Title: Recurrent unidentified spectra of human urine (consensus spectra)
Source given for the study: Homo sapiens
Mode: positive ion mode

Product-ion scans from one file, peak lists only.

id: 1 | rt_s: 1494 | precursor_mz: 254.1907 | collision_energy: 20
68.0580	2
82.9478	2
87.0441	3
99.1333	2
114.0660	3
156.0114	3
185.8891	4
254.1905	100

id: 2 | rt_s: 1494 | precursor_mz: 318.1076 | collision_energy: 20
63.9012	5
184.0175	5
245.0193	5
271.8935	9
276.9003	12
294.9093	17
295.0905	100
318.1062	27

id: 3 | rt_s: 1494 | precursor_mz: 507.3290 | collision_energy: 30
507.3290	100

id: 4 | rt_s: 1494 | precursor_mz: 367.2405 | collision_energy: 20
57.9326	2
75.0225	4
134.1227	5
156.1379	5
172.1155	8
186.9886	3
287.8347	5
300.8571	5
303.1461	9
307.1826	5
321.1222	6
344.6532	5
367.2387	100

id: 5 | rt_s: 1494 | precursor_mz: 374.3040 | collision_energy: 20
51.9217	1
90.9767	4
99.9688	2
154.1230	2
172.8534	2
184.7800	2
202.9131	3
238.9075	2
252.1250	2
348.1844	2
374.3032	100

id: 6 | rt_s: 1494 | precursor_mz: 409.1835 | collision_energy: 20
80.9478	1
90.9767	3
105.9012	1
109.9474	1
140.0440	1
156.1379	2
195.1225	2
315.6790	1
323.9319	1
324.7224	1
346.8326	1
368.2120	2
391.3407	1
409.1832	100

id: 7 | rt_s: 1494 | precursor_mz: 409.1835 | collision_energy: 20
58.0574	1
90.9765	3
136.8271	1
156.1384	2
178.2283	4
195.1227	2
220.9347	2
229.8969	1
349.9705	1
358.6980	1
362.8077	2
399.4908	1
409.1832	100

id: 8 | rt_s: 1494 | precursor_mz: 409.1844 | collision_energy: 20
94.9665	4
122.0785	2
137.8912	4
139.0515	5
140.1450	4
178.2253	11
181.9796	4
221.9828	4
233.2886	4
295.3372	4
320.0249	4
356.1507	4
400.1129	4
409.1835	100

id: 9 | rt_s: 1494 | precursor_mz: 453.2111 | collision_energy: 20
90.0666	2
152.0192	2
186.9221	2
195.0487	2
237.1581	2
265.9950	2
315.8341	3
379.9659	1
383.3336	2
453.2101	100

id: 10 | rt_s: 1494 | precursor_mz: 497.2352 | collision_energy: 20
133.0861	4
148.1938	4
160.1873	4
256.0322	4
287.2485	4
313.9399	3
349.8498	3
386.7534	4
441.2110	9
469.0794	4
477.1215	3
484.0644	4
489.7872	4
497.2370	100

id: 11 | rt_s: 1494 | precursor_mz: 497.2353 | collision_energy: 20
53.9501	2
67.0023	3
89.0599	4
194.0628	3
330.9604	3
334.8993	3
338.3365	2
373.9941	3
406.7946	2
417.3423	3
442.0603	2
481.1036	2
497.2368	100

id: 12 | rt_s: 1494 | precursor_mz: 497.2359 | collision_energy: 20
89.0598	5
95.0813	2
117.9236	3
125.1425	3
142.1544	3
245.2231	3
245.2374	2
245.2932	3
362.6613	3
376.4517	3
441.2126	7
447.2553	3
458.9386	3
497.2368	100

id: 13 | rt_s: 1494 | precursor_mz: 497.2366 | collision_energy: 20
61.8901	3
68.8996	2
92.8860	2
133.0860	5
146.9732	4
197.1933	3
198.1724	2
258.1139	4
269.8193	2
283.1763	6
411.7064	4
441.2115	8
490.5152	2
497.2372	100

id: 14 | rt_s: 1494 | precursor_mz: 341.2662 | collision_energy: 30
341.2662	100

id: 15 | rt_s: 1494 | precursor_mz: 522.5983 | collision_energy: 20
90.9769	3
166.8449	2
199.8655	3
270.0676	2
313.9401	3
314.9037	2
317.3045	3
347.1323	4
396.9166	2
420.8292	2
457.8699	3
490.7733	3
502.0016	2
522.5985	100

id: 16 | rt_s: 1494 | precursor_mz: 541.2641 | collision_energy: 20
55.9918	2
59.0493	4
86.0026	4
89.0362	4
175.1768	3
178.2291	7
202.1680	4
248.1551	4
281.7044	4
284.3542	4
327.2028	5
327.3115	4
381.8744	4
541.2628	100

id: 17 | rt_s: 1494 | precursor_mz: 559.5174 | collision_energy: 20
89.9643	2
110.9370	2
144.9185	3
174.9202	3
178.2254	7
184.8649	3
200.0491	3
214.7538	2
236.1587	3
407.7295	3
416.1609	3
436.0965	3
474.1058	2
559.5174	100

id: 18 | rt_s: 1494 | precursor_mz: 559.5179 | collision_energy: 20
70.9953	3
76.8901	2
133.0856	5
328.7584	5
348.8632	4
499.8796	3
553.4285	4
559.5180	100

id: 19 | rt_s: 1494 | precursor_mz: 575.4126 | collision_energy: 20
57.9020	6
72.0943	6
78.8771	6
103.0610	6
127.0224	6
202.8958	7
205.0934	6
226.9504	6
228.9984	7
232.9414	7
297.2037	6
395.2322	6
442.8810	7
575.4132	100

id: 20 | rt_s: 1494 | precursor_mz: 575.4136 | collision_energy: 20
84.9011	3
126.8855	2
150.0148	3
173.0789	4
228.9977	6
280.0097	3
299.8166	3
352.4305	3
371.8781	3
372.9481	2
450.1111	3
484.9363	3
531.8220	2
575.4125	100

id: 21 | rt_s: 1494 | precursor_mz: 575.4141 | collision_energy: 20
53.9468	4
67.9208	5
70.0278	5
80.9097	5
125.0500	5
140.0158	4
152.8305	4
215.2139	5
246.8745	3
442.3035	4
501.7832	5
575.4133	100

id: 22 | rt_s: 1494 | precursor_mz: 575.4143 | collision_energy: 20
114.0513	3
173.0780	5
216.9212	3
226.9520	4
228.9973	5
243.9417	3
255.1237	3
326.0795	3
332.8477	3
349.2139	3
412.7326	3
422.1167	3
556.2376	3
575.4132	100

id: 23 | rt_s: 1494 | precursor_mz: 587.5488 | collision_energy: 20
76.0801	4
90.1232	5
109.9347	5
111.9918	5
213.9956	6
262.1408	4
284.9025	7
343.2828	7
359.1870	6
518.9753	7
521.1429	6
556.4854	7
571.0536	6
587.5494	100

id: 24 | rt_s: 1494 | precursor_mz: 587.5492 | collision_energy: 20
133.0534	2
133.0860	4
155.0448	3
175.2141	2
295.3416	3
305.3580	3
313.7918	3
347.9912	3
353.0709	3
414.1526	3
451.7904	3
467.1460	3
523.8086	3
587.5498	100

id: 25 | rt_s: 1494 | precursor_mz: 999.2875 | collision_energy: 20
223.0624	13
281.0500	12
299.0606	27
300.0611	8
341.0168	9
355.0688	100
356.0693	43
357.0666	10
359.0274	26
360.0276	9
371.1001	40
372.1008	18
429.0877	30
430.0883	16

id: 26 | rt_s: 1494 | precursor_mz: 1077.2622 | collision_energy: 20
299.0571	9
301.0539	7
355.0654	21
356.0661	18
357.0630	23
358.0630	10
359.0243	7
361.0213	8
371.0967	7
372.0975	7
373.0955	9
430.0853	7
431.0828	10
1077.2618	100

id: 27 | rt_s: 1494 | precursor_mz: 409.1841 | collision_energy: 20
156.1385	1
409.1841	100

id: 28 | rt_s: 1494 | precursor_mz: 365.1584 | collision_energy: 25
80.9479	4
82.9450	1
90.9767	2
128.0256	1
134.0182	1
178.2172	1
184.8892	3
185.0420	1
341.8934	1
359.8136	1
365.1579	100

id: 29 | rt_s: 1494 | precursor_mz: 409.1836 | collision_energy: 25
59.9812	2
80.9481	12
82.9449	3
90.9767	5
92.0687	2
104.9100	2
127.9908	2
130.9513	2
275.1181	2
311.8994	2
334.8137	2
344.7996	2
405.1229	2
409.1839	100

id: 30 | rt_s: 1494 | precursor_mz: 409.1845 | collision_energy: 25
57.9228	3
72.0160	3
80.9478	11
90.9766	8
116.9787	3
178.2249	5
210.0193	3
217.1676	3
267.8159	3
302.7141	3
326.8010	3
344.7960	5
348.8858	3
409.1836	100

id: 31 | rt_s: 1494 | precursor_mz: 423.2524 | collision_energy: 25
158.9953	13
170.9957	8
173.0113	19
185.0110	11
187.0269	10
189.0063	11
199.0255	6
223.0993	7
251.8997	14
269.9102	7
341.1992	100
359.2098	94
377.2202	17
382.2258	18

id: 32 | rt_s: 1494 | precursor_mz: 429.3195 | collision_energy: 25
80.9479	7
93.0222	3
96.0879	5
129.1004	6
141.8176	5
228.9045	5
322.8456	6
341.0181	5
359.0293	15
360.8392	4
371.8779	5
377.1823	5
429.3195	100

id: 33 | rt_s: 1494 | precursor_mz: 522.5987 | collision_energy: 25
53.9636	2
77.0666	3
80.9478	5
89.0597	3
100.8671	3
135.0149	3
144.1322	3
243.8199	3
309.7085	3
337.1463	3
446.4070	3
468.3784	3
488.5649	3
522.5981	100

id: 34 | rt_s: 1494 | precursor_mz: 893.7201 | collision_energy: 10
893.7201	100

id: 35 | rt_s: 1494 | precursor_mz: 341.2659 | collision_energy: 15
341.2659	100

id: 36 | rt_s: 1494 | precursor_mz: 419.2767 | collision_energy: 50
57.0694	17
68.0227	12
71.0850	18
83.0100	54
112.0490	31
127.0359	10
149.0229	53
155.0675	41
171.0625	45
178.2310	11
251.0462	8
293.1358	47
333.1676	32
419.2772	100

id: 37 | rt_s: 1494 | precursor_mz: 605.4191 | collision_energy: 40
59.0100	1
171.0515	1
204.1679	1
455.0383	1
581.7214	1
588.3582	1
589.0343	1
605.4189	100

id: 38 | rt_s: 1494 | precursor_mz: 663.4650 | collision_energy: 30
152.8373	3
159.9824	3
173.0783	6
228.9979	9
230.9931	4
390.8967	5
439.2023	22
495.2658	100
551.3284	40
607.3916	4
632.8739	3
663.4650	54

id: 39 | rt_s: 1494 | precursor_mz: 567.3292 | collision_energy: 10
441.3208	2
567.3293	100

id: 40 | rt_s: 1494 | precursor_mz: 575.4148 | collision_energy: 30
87.1136	2
131.9135	2
173.0785	5
178.2253	8
184.8889	3
188.9212	3
217.1753	3
226.9512	3
228.9980	8
305.9586	2
322.6604	2
476.3526	3
526.5203	2
575.4131	100

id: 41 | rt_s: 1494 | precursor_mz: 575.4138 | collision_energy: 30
62.0267	2
62.9816	2
119.0494	2
122.0460	2
173.0782	4
215.0837	2
228.9980	15
249.3158	2
258.0670	3
272.1590	2
385.9631	2
387.9967	2
480.5625	2
575.4129	100

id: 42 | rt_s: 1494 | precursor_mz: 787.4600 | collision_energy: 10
184.0722	3
787.4594	100

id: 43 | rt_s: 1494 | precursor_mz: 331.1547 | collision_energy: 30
92.0389	2
112.9802	2
159.0554	2
161.1597	1
175.1042	2
188.7859	2
204.8725	5
213.9864	2
331.1534	100

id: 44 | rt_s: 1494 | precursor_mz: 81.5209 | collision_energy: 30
56.9650	100
70.0129	7
79.0182	17

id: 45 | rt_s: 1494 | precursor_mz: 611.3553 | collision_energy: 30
71.0847	2
73.0460	2
89.0589	3
91.0565	2
133.0851	2
239.0943	2
262.2523	1
285.0090	2
317.2081	1
355.0694	4
356.0700	4
357.0671	2
357.2395	1
611.3552	100

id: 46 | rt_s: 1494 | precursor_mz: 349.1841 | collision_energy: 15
349.1839	100

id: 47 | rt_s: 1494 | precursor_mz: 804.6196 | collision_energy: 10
89.0552	1
133.0819	2
177.1082	1
591.3571	2
661.4506	5
662.4548	1
787.5918	8
788.5943	2
804.6179	100

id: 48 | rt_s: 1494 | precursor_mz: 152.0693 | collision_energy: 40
88.0040	55
97.0091	36
110.0594	100
111.0196	12
111.0434	5
115.9633	13
116.9711	5
133.9736	8
134.0590	3
138.9789	4
152.0693	42

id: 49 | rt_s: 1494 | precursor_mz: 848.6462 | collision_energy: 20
71.0810	13
85.0967	10
87.0396	12
89.0552	68
131.0660	12
133.0816	100
175.0924	10
177.1081	51
221.1346	13
273.2178	10
291.2285	15
417.3700	18
705.4771	14
848.6449	10

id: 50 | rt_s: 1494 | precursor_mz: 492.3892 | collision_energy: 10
89.0591	4
121.0642	2
133.0854	5
134.0886	1
165.0904	4
166.0938	1
171.1375	8
177.1115	2
209.1167	2
210.1201	2
291.1586	1
450.9598	4
451.1552	1
492.3890	100

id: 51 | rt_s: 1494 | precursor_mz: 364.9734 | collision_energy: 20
80.9478	4
228.9982	100

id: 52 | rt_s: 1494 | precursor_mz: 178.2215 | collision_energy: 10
88.0216	6
113.9637	22
136.9253	14
137.9229	56
137.9642	39
154.9358	39
155.9335	85
155.9748	100

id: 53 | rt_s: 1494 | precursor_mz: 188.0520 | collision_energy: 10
64.9275	1
88.0213	2
93.0570	7
105.9532	1
106.0646	1
123.9636	13
146.9792	4
165.0071	1
188.0522	100

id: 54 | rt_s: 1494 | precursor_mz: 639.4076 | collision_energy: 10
638.4831	5
639.4075	100
639.4935	8

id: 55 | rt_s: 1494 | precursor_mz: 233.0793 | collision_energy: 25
56.9649	9
84.9600	18
100.9912	9
116.9721	5
119.0018	13
145.0175	5
163.0283	29
175.1316	7
189.0438	13
194.9119	14
207.0545	14
209.9789	5
212.9223	6
233.0797	100

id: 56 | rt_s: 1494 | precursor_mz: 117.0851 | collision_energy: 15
89.0902	2
93.9462	1
107.1008	2
117.0850	100

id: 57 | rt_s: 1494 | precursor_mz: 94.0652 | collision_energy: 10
71.0292	1
94.0652	100

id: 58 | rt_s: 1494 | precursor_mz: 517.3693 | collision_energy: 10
517.3693	100

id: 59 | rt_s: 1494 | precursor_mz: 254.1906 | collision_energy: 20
87.0441	1
254.1906	100

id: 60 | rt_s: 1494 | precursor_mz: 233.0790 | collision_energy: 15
84.9599	1
96.9220	3
139.9882	1
163.0281	4
175.1314	2
189.0438	4
194.9116	2
203.0119	2
206.9117	1
207.0544	8
209.9788	4
212.9219	1
224.9222	1
233.0795	100
